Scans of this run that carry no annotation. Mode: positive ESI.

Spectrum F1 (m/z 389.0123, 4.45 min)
mass,Height
371.0595,100
372.0713,25
369.0553,20
290.9949,16
370.1441,9
353.0024,8
272.9884,7
327.0916,7
344.0607,6
343.0968,5
331.0276,4
247.0572,4
194.9565,4
175.0834,4
248.9876,4
354.1807,3
352.7111,3

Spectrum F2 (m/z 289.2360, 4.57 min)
mass,Height
205.0019,100
271.0269,62
232.9931,43
246.9859,35
243.0386,27
231.0218,10
229.0250,7
253.0403,5
272.0423,5
193.0157,4
121.0872,4
176.9880,4
253.9713,3
190.9505,3

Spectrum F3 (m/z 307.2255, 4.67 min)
mass,Height
289.0353,100
287.0447,83
288.0736,21
259.0784,18
271.0564,15
247.0017,11
290.0367,11
111.1434,10
139.0475,5
157.0752,4
205.0223,4
243.0450,3

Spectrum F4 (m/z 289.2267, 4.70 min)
mass,Height
259.0514,100
204.9846,44
260.0253,27
271.0184,16
233.0106,15
243.0271,14
228.9943,10
247.0183,8
231.0129,6
241.0245,6
269.0229,5
189.0484,4
195.0174,3

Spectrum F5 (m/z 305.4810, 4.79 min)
mass,Height
287.0494,100
288.0287,19
259.0544,17

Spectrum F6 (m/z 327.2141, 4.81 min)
mass,Height
283.1114,100
318.2093,22
280.9903,20
284.1537,15
309.0226,10
277.9591,7
268.9283,6
289.8954,6
272.9903,5
126.8662,4
285.0513,4

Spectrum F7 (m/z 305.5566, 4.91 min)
mass,Height
287.0493,100
259.0441,28
289.0510,12
287.9751,9
178.8968,5
204.9493,4
269.0843,4

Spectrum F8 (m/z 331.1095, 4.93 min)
mass,Height
232.9917,100
313.0186,19
289.0275,12
233.9959,10
190.9792,10
314.0394,4

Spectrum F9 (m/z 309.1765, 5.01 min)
mass,Height
169.0140,100
291.0737,73
159.0635,70
141.0746,59
123.0747,58
151.0188,51
273.0500,13
249.0486,8
263.0981,8
220.9743,6
194.9808,6
193.0038,6
169.9628,6
160.0726,5
142.0786,5
124.1212,4
292.1096,4
210.9617,4
290.3184,3
100.1366,3

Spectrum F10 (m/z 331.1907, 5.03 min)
mass,Height
232.9964,100
313.0388,97
288.9755,12
190.9339,10
233.9814,6
314.0452,5

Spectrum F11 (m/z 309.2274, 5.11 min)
mass,Height
169.0118,100
159.0647,73
123.0713,70
291.0499,69
141.0943,58
151.0265,41
292.0296,12
194.9896,9
273.0504,8
263.0093,7
249.0259,6
220.9980,6
169.9951,6
276.9308,6
142.0850,5
193.0628,4
160.2068,4
289.9868,3
211.1027,3

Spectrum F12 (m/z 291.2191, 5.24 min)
mass,Height
273.0469,100
193.0176,55
194.9488,38
123.0956,30
245.0798,26
255.0471,22
227.0798,21
181.0008,18
167.0120,17
231.0428,16
229.0605,15
213.0167,14
204.9872,13
271.0792,13
246.9757,11
207.0640,7
219.0104,7
177.0792,7
168.9779,7
188.8965,7
166.1020,6
199.0625,5
163.0443,5
274.0146,5
161.0229,5
203.0051,5
217.0178,5
249.0692,4

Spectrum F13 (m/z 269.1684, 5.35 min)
mass,Height
251.0665,100
209.0633,37
207.0441,36
141.0703,30
225.0788,29
233.0609,19
249.0424,14
219.0144,13
165.0353,9
179.0787,9
181.1309,8
237.0442,7
139.0811,6
205.1277,6
201.0735,6
224.0363,6
175.0781,6
252.0730,6
191.0624,6
170.0699,5
185.0537,5
172.9986,5
157.0483,5
173.9821,4
123.0875,4
141.9447,4
113.0920,4
223.0774,4

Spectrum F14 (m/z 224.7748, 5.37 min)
mass,Height
165.0418,100
207.0469,97
113.0821,43
179.0612,42
137.0588,35
205.0500,29
147.0309,21
175.0158,21
167.0060,16
109.0338,15
183.0667,14
123.0977,13
206.0951,11
133.0536,9
139.0630,9
152.0444,9
177.0525,8
193.0457,7
161.0593,7
151.0277,7
188.9978,6
149.0849,5
121.1570,5
191.0152,5
169.1688,4
144.9604,4
189.1543,4
135.1158,4

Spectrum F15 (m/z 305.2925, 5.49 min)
mass,Height
269.0216,100
287.0405,96
259.0369,73
241.0587,28
288.0798,16
270.0302,14
246.9955,14
218.9683,12
260.0405,11
228.9375,11
236.9891,8
230.9332,4

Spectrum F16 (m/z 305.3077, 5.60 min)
mass,Height
287.0225,100
268.9935,53
259.0281,41
240.9901,27
247.0256,17
218.9587,16
277.0394,11
228.9718,10
288.0621,8
193.0618,6
236.9985,6
230.9627,6
285.9976,4
260.0336,4
243.0754,4
285.1149,4
206.9377,3
245.0519,3
119.0379,3
109.0728,3
221.1069,3
262.9035,3

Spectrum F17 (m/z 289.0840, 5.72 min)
mass,Height
121.0740,100
271.0169,51
231.0096,22
243.1014,15
245.0049,13
205.0197,13
247.0594,8
199.0413,4
225.0551,4
272.0511,3
167.1035,3

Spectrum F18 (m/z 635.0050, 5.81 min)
mass,Height
329.0045,100
413.9370,16
330.0446,14
616.0511,13
413.1042,10
499.9866,9
326.9963,9
618.0455,9
328.0497,9
617.0167,7
331.0463,6
598.9979,4
604.3656,4
413.3246,4
615.1066,3
560.1708,3
619.1051,3
519.1249,3

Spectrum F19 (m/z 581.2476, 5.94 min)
mass,Height
273.0439,100
291.0328,98
245.0640,17
274.0327,15
292.0728,15
203.0731,3

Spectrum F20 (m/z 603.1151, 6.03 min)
mass,Height
313.0456,100
311.1155,19
314.0270,18
312.1110,7

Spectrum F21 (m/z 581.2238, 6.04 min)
mass,Height
291.0565,100
273.0649,74
292.0228,20
245.0468,18
274.0713,15
290.0345,5
563.0671,5
204.9844,4
175.0562,3

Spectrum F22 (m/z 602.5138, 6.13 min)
mass,Height
313.0384,100
314.0252,12
311.0760,10
583.0872,9
345.0290,3

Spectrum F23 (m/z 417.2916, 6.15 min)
mass,Height
249.0617,100
250.0657,13
231.0639,12
207.1009,9
178.9970,8
399.0628,6

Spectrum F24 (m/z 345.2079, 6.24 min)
mass,Height
313.0245,100
327.0759,18
314.0754,15
231.0070,13
301.0691,9
246.9960,8
190.9920,7
205.0293,7
221.0128,5
232.9729,5
219.1135,4
259.0013,4
326.0455,4
147.0941,3
243.0662,3
328.1256,3
234.0266,3
256.7372,3
299.1102,3
325.0863,3

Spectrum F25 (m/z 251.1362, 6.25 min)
mass,Height
209.0686,100
167.0447,90
168.0492,85
139.0883,80
233.0265,23
193.0336,23
208.0436,21
191.0508,21
111.1280,20
163.0760,16
161.0492,15
205.0962,13
173.0322,13
177.0694,13
135.0466,11
149.0717,10
169.0288,9
180.9491,9
145.1304,8
190.0317,8
159.0751,7
174.9897,6
131.1022,5
236.0312,5
201.1079,5
137.0500,5
109.0754,4
123.0397,4

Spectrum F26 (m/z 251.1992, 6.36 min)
mass,Height
205.0814,100
231.0203,79
139.0405,76
168.0412,63
221.0961,61
167.0368,59
209.0728,55
203.0300,43
233.0993,42
193.0146,37
141.0276,32
189.0201,28
173.1133,27
161.1261,25
207.0348,23
208.0981,19
204.1037,17
206.0715,16
191.1026,15
232.1234,12
190.0684,12
177.1409,12
219.0756,11
222.0539,11
145.0591,11
165.0715,11
163.0465,11
187.1119,10

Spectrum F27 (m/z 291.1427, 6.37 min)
mass,Height
273.0637,100
194.9708,29
192.9818,14
123.1060,12
254.9769,11
166.9826,10
227.0612,10
213.0458,9
274.0562,7
168.9946,6
244.9980,6
231.1042,6
229.0586,5
247.0459,5
203.0241,5
181.0229,5
150.9954,5
188.9951,5
205.0215,4
217.0172,4
221.0324,3
199.0425,3
214.9924,3

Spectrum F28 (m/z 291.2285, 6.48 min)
mass,Height
273.0504,100
193.0045,86
123.0824,59
194.9980,49
166.9738,21
221.0202,18
213.0284,18
231.0260,17
204.9701,14
245.0548,14
255.0409,14
189.0420,12
169.0532,10
227.1273,10
274.0154,10
249.0522,9
151.0392,9
194.0252,8
181.0452,7
162.9782,5
229.0364,5
247.0024,5
203.0993,4
124.0334,4
207.0130,3

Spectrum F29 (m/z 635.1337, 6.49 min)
mass,Height
535.9982,100
437.9068,38
536.9935,27
616.9982,27
591.0850,26
346.9979,20
617.9993,13
537.9689,9
438.9016,8
592.0562,8
513.0753,8
485.0568,8
619.0372,7
615.9155,4
396.3713,4
617.1160,4
343.9700,4
517.9722,4
276.8995,3
248.9554,3
601.0079,3
361.9874,3
364.0685,3

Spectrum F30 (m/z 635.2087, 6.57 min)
mass,Height
535.9542,100
536.9581,47
617.0031,36
437.9308,36
591.0499,29
618.0253,16
467.0554,16
438.9644,13
592.0087,13
513.0254,8
619.0132,8
485.0347,8
326.9992,7
538.0388,6
396.6868,6
397.0387,6
593.0724,6
616.0314,5
599.0799,5
440.0088,5
346.9203,4
334.0251,4
601.0198,4
495.0359,4
572.9692,4
518.0464,3
518.9613,3
572.1625,3

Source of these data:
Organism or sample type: Fungi
MS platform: amaZon X
Preparation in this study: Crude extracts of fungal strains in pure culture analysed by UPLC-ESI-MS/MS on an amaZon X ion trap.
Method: UPLC-ESI-MS/MS, amaZon X
Setting: root endosphere isolate
Material: crude extract of pure fungal culture
Project: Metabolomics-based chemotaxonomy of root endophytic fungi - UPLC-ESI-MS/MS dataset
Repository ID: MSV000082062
